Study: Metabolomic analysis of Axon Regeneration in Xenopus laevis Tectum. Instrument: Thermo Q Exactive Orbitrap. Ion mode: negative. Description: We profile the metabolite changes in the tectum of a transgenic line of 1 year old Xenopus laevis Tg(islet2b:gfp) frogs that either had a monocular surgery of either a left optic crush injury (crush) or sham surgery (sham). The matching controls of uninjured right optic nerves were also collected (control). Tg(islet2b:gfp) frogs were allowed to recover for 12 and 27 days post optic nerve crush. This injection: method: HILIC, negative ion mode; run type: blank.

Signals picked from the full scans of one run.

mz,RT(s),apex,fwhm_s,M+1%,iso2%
789.5314,67,1.5e3,13,-,-
197.7783,67,1.4e3,25,-,-
87.7275,67,1.2e3,12,-,-
195.7818,67,9.6e2,10,-,-
596.3292,67,8.2e2,21,-,-
68.9944,68,1.2e4,7,-,-
87.7221,68,1.1e3,43,-,-
412.1562,71,4.4e3,20,-,-
272.0360,71,2.3e3,13,-,-
115.9196,71,1.3e3,37,-,-
312.7315,72,6.0e3,7,-,-
314.7292,72,4.3e3,15,-,-
310.7336,72,3.4e3,15,-,-
99.9246,72,1.3e3,20,-,-
436.0719,72,1.2e3,13,-,-
102.9557,74,7.1e3,8,-,-
172.8673,76,1.5e4,9,-,-
189.9311,76,7.1e3,9,-,-
309.9586,76,4.9e3,9,-,-
222.8296,76,3.6e3,9,-,-
355.2294,76,1.4e3,35,-,-
789.5143,76,1.0e3,20,-,-
206.0125,78,2.2e4,9,-,-
224.8034,78,1.9e4,7,-,-
180.9725,78,1.9e4,11,-,-
305.9636,78,1.8e4,9,-,-
209.8335,78,1.8e4,9,-,-
307.9611,78,1.7e4,9,-,-
166.8325,78,1.7e4,7,-,-
128.9586,78,1.5e4,9,-,-
346.2140,78,1.5e4,7,19,-
422.2306,78,1.5e4,45,-,-
191.8547,78,1.4e4,7,-,-
220.8141,78,1.4e4,7,-,-
218.8170,78,1.4e4,7,-,-
214.8797,78,1.2e4,7,-,-
248.9606,78,1.2e4,11,-,-
163.8388,78,1.2e4,7,-,-
173.1176,78,1.2e4,7,-,-
156.0559,78,1.1e4,9,-,-
146.9378,78,9.6e3,7,-,-
439.6846,78,9.1e3,9,-,-
383.1576,78,8.9e3,9,-,-
185.8652,78,8.8e3,7,-,-
256.0497,78,8.8e3,7,-,-
441.6819,78,8.6e3,9,-,-
259.8165,78,8.5e3,7,-,-
182.8962,78,8.0e3,9,-,-
241.7579,78,7.8e3,9,-,-
314.1126,78,7.7e3,9,-,-
129.9748,78,7.3e3,11,-,-
187.1066,78,6.9e3,9,-,-
209.0615,78,6.9e3,9,-,-
136.9089,78,5.9e3,13,-,-
159.8780,78,5.8e3,13,-,-
243.7554,78,5.8e3,9,-,-
141.8672,78,5.6e3,11,-,-
316.9482,78,5.6e3,11,-,-
182.9880,78,4.9e3,20,-,-
180.8780,78,4.7e3,13,-,-
239.7603,78,4.5e3,9,-,-
119.9460,78,4.5e3,13,-,-
443.6790,78,4.4e3,11,-,-
224.8267,78,4.4e3,7,-,-
384.9358,78,4.4e3,11,-,-
143.8642,78,4.3e3,13,-,-
321.1031,78,4.2e3,9,-,-
167.0047,78,4.2e3,13,-,-
191.8599,78,3.8e3,9,-,-
134.8600,78,3.6e3,16,-,-
203.8441,78,3.6e3,11,-,-
437.6877,78,3.6e3,9,-,-
287.0782,78,3.6e3,9,-,-
146.9651,78,3.4e3,7,-,-
354.2162,78,3.3e3,13,-,-
172.1474,78,3.1e3,11,-,-
113.0015,78,3.0e3,11,-,-
121.0103,78,2.7e3,15,-,-
288.0882,78,2.6e3,11,-,-
159.8444,78,2.5e3,13,-,-
156.8767,78,2.5e3,18,-,-
131.0353,78,2.4e3,15,-,-
211.0584,78,2.4e3,13,-,-
159.8593,78,2.0e3,18,-,-
191.9967,78,1.9e3,13,-,-
112.9966,78,1.9e3,9,-,-
163.1115,78,1.8e3,13,-,-
219.1235,78,1.8e3,13,-,-
237.0994,78,1.6e3,40,-,-
452.9231,78,1.6e3,15,-,-
226.8238,78,1.4e3,30,-,-
240.9940,78,1.4e3,29,-,-
141.0197,78,1.3e3,25,-,-
105.9883,78,1.2e3,18,-,-
112.9952,78,1.1e3,14,-,-
116.0243,78,1.0e3,25,-,-
182.0220,78,9.7e2,21,-,-
94.9642,78,9.5e2,18,-,-
226.9947,78,9.1e2,20,-,-
148.9516,81,1.2e4,16,-,-
248.9732,81,2.2e3,16,-,-
259.9882,83,6.3e2,11,-,-
156.0558,85,5.5e3,9,-,-
112.9524,85,1.9e3,18,-,-
195.9912,85,1.0e3,9,-,-
218.9859,87,6.7e2,16,-,-
196.9466,88,6.2e3,23,-,-
132.8823,88,8.6e2,11,-,-
112.9759,88,7.5e2,11,-,-
310.7338,90,4.2e3,7,-,-
265.7502,90,2.6e3,5,-,-
160.8671,90,2.6e3,14,-,-
231.8293,90,1.6e3,21,-,-
162.8654,90,1.4e3,15,-,-
212.8817,90,7.3e2,23,-,-
87.7263,92,1.3e3,13,-,-
104.9528,93,4.4e3,16,-,-
112.9523,93,2.0e3,25,-,-
113.0168,93,1.5e3,16,-,-
98.9478,93,1.4e3,18,-,-
112.9764,93,1.1e3,22,-,-
112.9956,93,9.2e2,20,-,-
247.1281,93,8.7e2,18,-,-
107.9927,96,1.9e4,12,-,-
218.8169,96,1.7e4,9,-,-
220.8140,96,1.5e4,9,-,-
172.0833,96,1.4e4,16,-,-
203.7987,96,9.4e3,11,-,-
241.7579,96,5.0e3,12,-,-
132.8637,96,4.3e3,15,-,-
243.7552,96,3.3e3,11,-,-
423.2230,96,2.9e3,41,-,-
288.0875,96,2.1e3,18,-,-
131.0353,96,2.0e3,20,-,-
197.9226,96,1.7e3,29,-,-
789.5091,96,1.6e3,18,-,-
200.8714,96,1.5e3,34,-,-
315.7345,96,1.4e3,15,-,-
87.7242,96,1.4e3,32,-,-
196.8522,96,8.8e2,16,-,-
298.9433,98,1.7e4,11,-,-
200.8051,98,1.6e4,11,-,-
346.2141,98,1.5e4,23,-,-
190.0037,98,1.3e4,25,-,-
246.8053,98,1.1e4,18,-,-
244.8070,98,1.1e4,19,-,-
226.8016,98,9.0e3,22,-,-
98.9057,98,6.0e3,21,-,-
321.1032,98,5.6e3,22,-,-
239.7603,98,5.0e3,14,-,-
183.8478,98,4.0e3,13,-,-
171.8704,98,3.7e3,12,-,-
208.0590,98,3.2e3,19,-,-
309.0669,98,2.6e3,11,-,-
308.1716,98,2.4e3,19,-,-
350.0082,98,2.3e3,21,-,-
156.8725,98,2.2e3,14,-,-
105.0182,98,2.0e3,16,-,-
88.0028,98,1.8e3,12,-,-
514.3356,98,1.7e3,21,-,-
102.9009,98,1.6e3,32,-,-
267.9532,98,1.3e3,21,-,-
94.0035,98,1.2e3,20,-,-
207.0159,98,1.2e3,24,-,-
189.9312,102,2.1e4,8,-,-
232.7641,102,1.9e4,10,-,-
230.7664,102,1.8e4,10,-,-
182.8963,102,1.7e4,10,-,-
128.9587,102,1.7e4,14,-,-
132.8692,102,1.5e4,15,-,-
234.7617,102,1.4e4,10,-,-
235.9262,102,1.0e4,10,-,-
312.7319,102,9.7e3,10,16,84
258.9164,102,9.6e3,10,-,-
231.9317,102,8.7e3,13,-,-
336.8595,102,8.6e3,8,-,-
126.8801,102,8.5e3,10,-,-
316.9484,102,7.8e3,14,-,-
129.9749,102,7.7e3,14,-,-
188.9328,102,7.4e3,10,-,-
326.8306,102,6.4e3,13,-,-
172.0934,102,6.1e3,20,-,-
248.8874,102,6.0e3,10,-,-
229.7910,102,5.5e3,18,-,-
128.8773,102,5.3e3,10,-,-
145.9410,102,5.3e3,8,-,-
127.8964,102,5.1e3,10,-,-
132.8716,102,5.0e3,11,-,-
197.8895,102,4.4e3,10,-,-
316.8016,102,4.3e3,23,-,-
255.7711,102,4.3e3,13,-,-
181.8995,102,4.0e3,10,-,-
253.7730,102,3.7e3,21,-,-
216.8769,102,3.7e3,14,-,-
267.7484,102,3.6e3,19,-,-
116.9275,102,3.4e3,10,-,-
172.1105,102,3.1e3,13,-,-
182.8101,102,2.8e3,10,-,-
138.9060,102,2.7e3,13,-,-
207.9183,102,2.6e3,19,-,-
325.8338,102,2.4e3,12,-,-
269.7463,102,2.4e3,21,-,-
194.9241,102,2.0e3,15,-,-
257.7684,102,2.0e3,16,-,-
161.8751,102,1.8e3,13,-,-
306.7729,102,1.5e3,20,-,-
172.0912,104,2.0e4,20,-,-
172.0904,104,1.5e4,10,-,-
156.0560,104,1.3e4,14,-,-
125.8982,104,9.0e3,14,-,-
201.1224,104,7.4e3,22,-,-
172.0634,104,5.0e3,19,-,-
172.0274,104,4.3e3,6,-,-
132.8509,104,3.5e3,14,-,-
134.8224,104,2.8e3,25,-,-
172.1469,106,2.0e3,23,-,-
258.9849,109,1.4e4,87,-,-
160.8428,109,1.3e4,7,-,-
112.9822,109,1.2e4,25,-,-
180.8780,109,1.0e4,9,-,-
260.1408,109,9.8e3,11,-,-
232.1091,109,9.5e3,27,-,-
259.0013,109,9.1e3,11,-,-
595.3262,109,5.8e3,60,-,-
162.8406,109,5.0e3,27,-,-
165.9023,109,2.8e3,20,-,-
113.0016,109,2.7e3,30,-,-
210.0711,109,2.5e3,25,-,-
189.8918,109,1.6e3,21,-,-
332.1233,109,1.5e3,9,-,-
224.8034,111,2.0e4,23,-,-
118.0036,111,1.8e4,11,-,-
174.0941,111,1.8e4,22,-,-
218.8170,111,1.8e4,7,-,-
255.8223,111,1.8e4,9,-,-
257.8194,111,1.7e4,9,-,-
383.1576,111,1.5e4,23,-,-
220.8141,111,1.4e4,7,-,-
82.9529,111,8.8e3,11,-,-
439.6847,111,7.9e3,7,-,-
441.6818,111,6.7e3,15,-,-
259.8165,111,5.7e3,9,-,-
241.7578,111,5.5e3,9,-,-
368.0843,111,5.3e3,13,-,-
437.6879,111,4.2e3,10,-,-
173.1176,111,4.2e3,39,-,-
443.6788,111,4.0e3,9,-,-
279.0561,111,3.9e3,11,-,-
243.7553,111,3.8e3,9,-,-
132.0194,111,2.9e3,40,-,-
115.0026,111,2.7e3,22,-,-
252.0144,111,1.9e3,34,-,-
319.9793,111,1.8e3,28,-,-
280.9832,111,1.7e3,15,-,-
245.9843,111,9.7e2,34,-,-
84.9894,113,6.3e3,10,-,-
150.8886,113,5.9e3,13,-,-
144.9225,113,5.0e3,12,-,-
353.0764,113,2.0e3,22,-,-
148.9516,115,1.3e4,21,-,-
182.8963,117,2.1e4,7,-,-
136.9090,117,1.8e4,9,-,-
126.8801,117,1.8e4,7,-,-
235.9262,117,1.6e4,7,-,-
137.0083,117,1.4e4,7,-,-
129.9749,117,1.3e4,7,-,-
258.9163,117,1.3e4,12,-,-
188.9327,117,1.1e4,12,-,-
232.7640,117,9.9e3,12,-,-
128.8772,117,9.2e3,12,-,-
159.8780,117,7.5e3,12,-,-
196.9467,117,6.7e3,7,-,-
264.9349,117,5.5e3,9,-,-
181.8994,117,4.5e3,16,-,-
171.8704,117,4.1e3,12,-,-
162.8346,117,2.5e3,19,-,-
87.7211,117,1.6e3,46,-,-
137.9658,117,1.1e3,16,-,-
142.8957,118,2.0e4,7,-,-
312.7315,118,1.1e4,7,-,-
158.8700,118,9.4e3,11,-,-
160.8670,118,5.1e3,7,-,-
594.3227,120,2.0e4,30,-,-
178.8797,120,1.8e4,6,-,-
167.8360,120,1.7e4,33,-,-
91.0008,120,9.6e3,14,-,-
171.8299,120,3.2e3,31,-,-
288.0875,120,2.9e3,12,-,-
94.0035,120,2.6e3,18,-,-
636.3694,120,2.0e3,29,-,-
197.9226,120,2.0e3,22,-,-
218.9869,120,1.6e3,23,-,-
245.8529,120,1.5e3,14,-,-
226.8238,120,1.3e3,13,-,-
247.8504,120,1.1e3,16,-,-
199.9208,122,1.2e3,13,-,-
137.0082,124,1.6e4,9,-,-
132.8637,124,1.1e4,16,-,-
197.8022,124,8.9e3,15,-,-
172.0817,124,7.6e3,24,-,-
238.0931,124,5.7e3,22,-,-
172.0275,124,4.5e3,14,-,-
180.8117,124,4.3e3,31,-,-
172.1001,124,3.5e3,26,-,-
131.0352,124,3.4e3,16,-,-
208.0693,124,3.3e3,39,-,-
172.0657,124,2.7e3,23,-,-
486.0687,124,2.2e3,36,-,-
155.8765,124,2.1e3,15,-,-
172.1086,124,2.0e3,26,-,-
428.1220,124,1.9e3,31,-,-
164.8325,124,1.9e3,13,-,-
89.0232,124,1.9e3,64,-,-
161.8645,124,1.9e3,26,-,-
332.1233,124,1.8e3,22,-,-
247.1282,124,1.7e3,22,-,-
170.0713,124,1.5e3,26,-,-
224.9990,124,1.5e3,22,-,-
452.9235,124,1.4e3,20,-,-
300.0006,124,1.4e3,25,-,-
222.7974,124,1.3e3,28,-,-
222.0801,127,1.7e4,28,-,-
206.0125,127,1.6e4,31,-,-
177.8649,127,1.6e4,30,-,-
298.9433,127,1.6e4,30,-,-
107.9927,127,1.5e4,9,-,-
112.9824,127,1.5e4,22,-,-
300.0969,127,1.4e4,28,-,-
180.8780,127,1.2e4,24,-,-
392.1927,127,1.1e4,26,-,-
259.0013,127,9.2e3,28,-,-
197.8126,127,9.0e3,18,-,-
179.8618,127,8.6e3,29,-,-
231.0709,127,7.7e3,26,-,-
346.1870,127,7.6e3,24,-,-
595.3263,127,7.1e3,28,-,-
126.9349,127,7.1e3,49,-,-
252.1089,127,6.4e3,26,-,-
346.2140,127,5.7e3,24,-,-
353.2126,127,5.4e3,28,38,-
172.0805,127,4.8e3,25,-,-
208.0589,127,4.1e3,13,-,-
172.0799,127,4.1e3,50,-,-
384.1609,127,3.5e3,26,-,-
197.8147,127,3.4e3,20,-,-
113.0016,127,3.3e3,27,-,-
329.1316,127,3.3e3,24,-,-
100.9027,127,3.0e3,35,-,-
112.9524,127,3.0e3,29,-,-
200.8714,127,2.8e3,26,-,-
409.1918,127,2.6e3,26,-,-
251.1151,127,2.6e3,30,-,-
468.0779,127,2.3e3,26,-,-
121.0103,127,2.3e3,27,-,-
156.8725,127,2.2e3,13,-,-
123.9103,127,2.2e3,22,-,-
90.0086,127,2.1e3,28,-,-
107.9551,127,2.1e3,26,-,-
254.0122,127,2.0e3,22,-,-
167.9004,127,2.0e3,39,-,-
247.8099,127,1.6e3,20,-,-
87.7230,127,1.6e3,48,-,-
413.6504,127,1.5e3,22,-,-
171.8313,129,5.7e3,31,-,-
333.9948,129,1.4e3,26,-,-
220.8141,131,1.8e4,28,-,-
199.7996,131,5.1e3,20,-,-
181.8603,131,4.2e3,31,-,-
231.8181,131,3.2e3,28,-,-
279.0561,131,3.1e3,26,-,-
194.8552,131,3.0e3,33,-,-
379.1086,131,2.0e3,26,-,-
189.8918,131,1.9e3,28,-,-
320.7513,131,1.6e3,26,-,-
190.8425,131,1.3e3,27,-,-
118.0036,133,2.2e4,28,-,-
172.0904,133,2.1e4,22,8,22
218.8169,133,1.8e4,28,-,-
132.8693,133,1.5e4,18,-,-
203.7987,133,1.4e4,26,-,-
209.8334,133,1.3e4,29,-,-
91.0009,133,1.3e4,22,-,-
418.0813,133,1.2e4,30,-,-
121.0033,133,1.1e4,28,-,-
214.8797,133,1.1e4,20,-,-
439.6846,133,9.4e3,24,-,-
179.9022,133,8.6e3,15,-,-
126.8800,133,8.0e3,13,-,-
213.9822,133,7.3e3,28,-,-
241.7579,133,6.7e3,24,-,-
102.9557,133,6.7e3,24,-,-
187.8937,133,6.1e3,30,-,-
173.0937,133,6.0e3,49,-,-
172.0944,133,5.5e3,15,-,-
132.8634,133,5.4e3,28,-,-
222.8112,133,5.3e3,26,-,-
146.8910,133,5.1e3,29,-,-
100.9038,133,5.1e3,28,-,-
172.1104,133,4.8e3,17,-,-
174.8642,133,4.8e3,15,-,-
